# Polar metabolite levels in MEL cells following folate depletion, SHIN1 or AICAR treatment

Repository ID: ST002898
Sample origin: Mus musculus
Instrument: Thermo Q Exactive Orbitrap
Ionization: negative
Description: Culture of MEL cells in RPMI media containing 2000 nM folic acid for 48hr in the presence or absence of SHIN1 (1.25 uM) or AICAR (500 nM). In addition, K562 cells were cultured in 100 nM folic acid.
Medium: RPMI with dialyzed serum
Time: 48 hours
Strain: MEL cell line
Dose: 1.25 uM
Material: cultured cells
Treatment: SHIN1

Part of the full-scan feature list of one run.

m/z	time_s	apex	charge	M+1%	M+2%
668.763	1082	3.7e5	-	-	-
641.282	1082	2.1e5	2	119	-
778.064	1082	2.1e5	-	-	-
708.758	1082	1.8e5	-	-	-
870.700	1082	1.5e5	-	-	-
462.338	1082	1.4e5	-	-	-
629.273	1082	1.2e5	-	-	-
322.886	1082	1.0e5	-	-	-
311.890	1082	7.9e4	-	-	-
712.753	1082	7.3e4	-	-	-
461.836	1084	8.0e5	-	-	-
648.767	1084	7.4e5	1	18	-
595.784	1084	6.6e5	1	30	-
302.890	1084	5.2e5	-	-	-
754.733	1084	4.8e5	1	38	-
356.374	1084	4.1e5	-	-	-
807.715	1084	3.5e5	-	-	-
860.699	1084	2.3e5	-	-	-
893.683	1084	2.3e5	-	-	-
554.812	1084	1.9e5	-	-	-
670.762	1084	1.9e5	-	-	-
924.681	1084	1.8e5	-	-	-
913.680	1084	1.7e5	-	-	-
818.715	1084	1.1e5	-	-	-
606.788	1084	9.4e4	-	-	-
896.667	1084	8.5e4	-	-	-
681.755	1085	7.1e5	-	-	-
575.788	1085	6.2e5	1	16	-
701.751	1085	5.4e5	1	30	-
709.737	1085	4.7e5	1	30	-
962.640	1085	4.3e5	-	-	-
500.823	1085	4.2e5	-	-	-
417.343	1085	2.6e5	-	-	-
188.930	1085	2.0e5	-	-	-
901.671	1085	1.4e5	-	-	-
868.687	1085	1.4e5	-	-	-
815.703	1085	1.3e5	-	-	-
496.826	1085	8.8e4	-	-	-
395.865	1085	8.0e4	-	-	-
856.676	1087	7.4e5	1	14	15
750.712	1087	7.1e5	1	23	12
656.754	1087	5.3e5	1	24	-
469.823	1087	5.1e5	-	-	-
603.771	1087	4.6e5	1	32	-
689.741	1087	4.1e5	-	-	-
328.888	1087	3.7e5	-	-	-
742.722	1087	3.5e5	1	44	-
762.721	1087	3.0e5	-	-	-
803.693	1087	1.8e5	-	-	-
542.801	1087	1.6e5	-	-	-
394.859	1087	1.4e5	-	-	-
848.688	1087	1.2e5	-	-	-
384.357	1087	1.1e5	-	-	-
622.764	1087	8.7e4	-	-	-
790.703	1087	8.3e4	-	-	-
964.642	1087	7.9e4	-	-	-
636.758	1088	5.1e5	1	29	-
140.939	1088	4.8e5	-	-	-
477.810	1088	4.3e5	1	26	-
583.775	1088	3.8e5	1	35	-
611.760	1088	3.8e5	-	-	-
591.762	1088	3.0e5	1	34	-
717.725	1088	1.9e5	-	-	-
686.738	1088	1.9e5	-	-	-
364.361	1088	1.9e5	-	-	-
664.740	1088	1.8e5	1	65	-
286.896	1088	1.5e5	-	-	-
811.678	1088	1.4e5	-	-	-
758.700	1088	1.2e5	-	-	-
874.649	1088	1.2e5	-	-	-
823.690	1088	1.2e5	-	-	-
831.677	1088	9.7e4	-	-	-
550.787	1088	8.7e4	-	-	-
139.975	1090	6.4e5	-	-	-
766.686	1090	6.0e5	1	17	25
391.842	1090	5.7e5	1	25	-
288.895	1090	5.0e5	-	-	-
872.650	1090	4.4e5	-	-	-
516.797	1090	4.1e5	-	-	-
697.728	1090	3.4e5	-	-	-
652.732	1090	2.8e5	1	48	-
684.740	1090	2.5e5	-	-	-
978.614	1090	2.4e5	-	-	-
672.728	1090	1.8e5	-	-	-
713.702	1090	1.7e5	-	-	-
558.776	1090	1.3e5	-	-	-
725.712	1090	1.1e5	1	54	-
566.762	1090	8.0e4	-	-	-
220.944	1090	6.9e4	-	-	-
371.846	1091	9.4e5	1	25	-
222.923	1091	8.3e5	-	-	-
594.746	1091	7.2e5	-	-	-
485.797	1091	4.3e5	-	-	-
782.659	1091	3.4e5	-	-	-
888.624	1091	3.3e5	-	-	-
599.748	1091	2.7e5	-	-	-
425.330	1091	2.5e5	-	-	-
619.746	1091	2.5e5	-	-	-
700.713	1091	2.4e5	-	-	-
627.733	1091	2.0e5	-	-	-
596.744	1091	2.0e5	-	-	-
494.783	1091	1.6e5	-	-	-
994.587	1091	1.6e5	-	-	-
705.716	1091	1.6e5	1	53	-
372.348	1091	1.4e5	-	-	-
616.724	1091	1.4e5	-	-	-
680.717	1091	1.3e5	-	-	-
702.712	1091	1.1e5	-	-	-
890.622	1091	1.1e5	-	-	-
183.934	1091	9.2e4	-	-	-
224.921	1091	9.1e4	-	-	-
180.938	1091	7.3e4	-	-	-
101.981	1091	6.4e4	-	-	-
806.677	1091	6.3e4	-	-	-
184.935	1091	6.2e4	-	-	-
440.802	1092	6.5e5	1	47	-
379.833	1092	5.1e5	1	28	-
676.695	1092	5.1e5	1	14	30
532.771	1092	3.4e5	-	-	-
493.784	1092	3.1e5	-	-	-
180.932	1092	2.7e5	-	-	-
399.829	1092	2.5e5	1	43	-
300.872	1092	2.5e5	-	-	-
904.597	1092	2.4e5	-	-	-
501.771	1092	2.4e5	-	-	-
161.957	1092	2.0e5	-	-	-
635.720	1092	2.0e5	1	37	-
668.706	1092	1.9e5	-	-	-
358.857	1092	1.9e5	-	-	-
784.657	1092	1.6e5	-	-	-
607.735	1092	1.6e5	-	-	-
410.834	1092	1.5e5	-	-	-
615.724	1092	1.4e5	-	-	-
718.684	1092	1.2e5	-	-	-
433.317	1092	1.1e5	-	-	-
906.596	1092	1.0e5	-	-	-
388.852	1092	9.9e4	-	-	-
638.737	1092	9.1e4	-	-	-
441.304	1092	7.3e4	-	-	-
388.867	1092	6.5e4	-	-	-
98.948	1092	6.4e4	-	-	-
610.722	1094	4.3e5	-	-	-
692.668	1094	3.0e5	-	-	-
798.633	1094	2.7e5	-	-	-
344.862	1094	2.2e5	-	-	-
716.686	1094	1.7e5	-	-	-
509.758	1094	1.6e5	-	-	-
920.570	1094	1.5e5	-	-	-
654.711	1094	1.2e5	-	-	-
623.712	1094	1.2e5	-	-	-
800.631	1094	1.1e5	-	-	-
643.707	1094	9.8e4	-	-	-
734.659	1094	9.6e4	-	-	-
631.698	1094	8.1e4	-	-	-
112.962	1094	7.0e4	-	-	-
922.569	1094	6.7e4	-	-	-
570.728	1095	8.1e5	-	-	-
304.869	1095	5.7e5	-	-	-
548.745	1095	3.5e5	-	-	-
626.695	1095	3.0e5	-	-	-
506.753	1095	2.6e5	-	-	-
572.726	1095	2.5e5	-	-	-
814.607	1095	2.3e5	-	-	-
426.808	1095	2.2e5	-	-	-
612.720	1095	1.3e5	-	-	-
216.931	1095	1.2e5	-	-	-
694.667	1095	1.2e5	-	-	-
395.807	1095	1.2e5	-	-	-
732.660	1095	1.2e5	-	-	-
224.883	1095	1.1e5	-	-	-
684.682	1095	1.1e5	-	-	-
628.694	1095	1.1e5	-	-	-
550.743	1095	1.1e5	-	-	-
116.955	1095	1.1e5	-	-	-
282.902	1095	1.0e5	-	-	-
936.544	1095	1.0e5	-	-	-
816.606	1095	9.7e4	-	-	-
306.867	1095	9.5e4	-	-	-
510.757	1095	8.8e4	-	-	-
685.680	1095	7.7e4	-	-	-
639.685	1095	7.4e4	-	-	-
938.543	1095	7.4e4	-	-	-
196.906	1095	6.5e4	-	-	-
404.840	1095	6.3e4	-	-	-
648.703	1095	6.1e4	-	-	-
586.702	1097	5.6e5	-	-	-
520.729	1097	5.6e5	-	-	-
194.908	1097	4.9e5	-	-	-
184.929	1097	3.0e5	-	-	-
456.776	1097	2.4e5	-	-	-
404.826	1097	2.3e5	-	-	-
708.642	1097	2.2e5	1	21	40
670.685	1097	1.8e5	-	-	-
642.669	1097	1.7e5	-	-	-
457.775	1097	1.6e5	-	-	-
360.836	1097	1.6e5	-	-	-
566.719	1097	1.6e5	-	-	-
952.520	1097	1.4e5	-	-	-
517.745	1097	1.2e5	-	-	-
444.779	1097	1.1e5	-	-	-
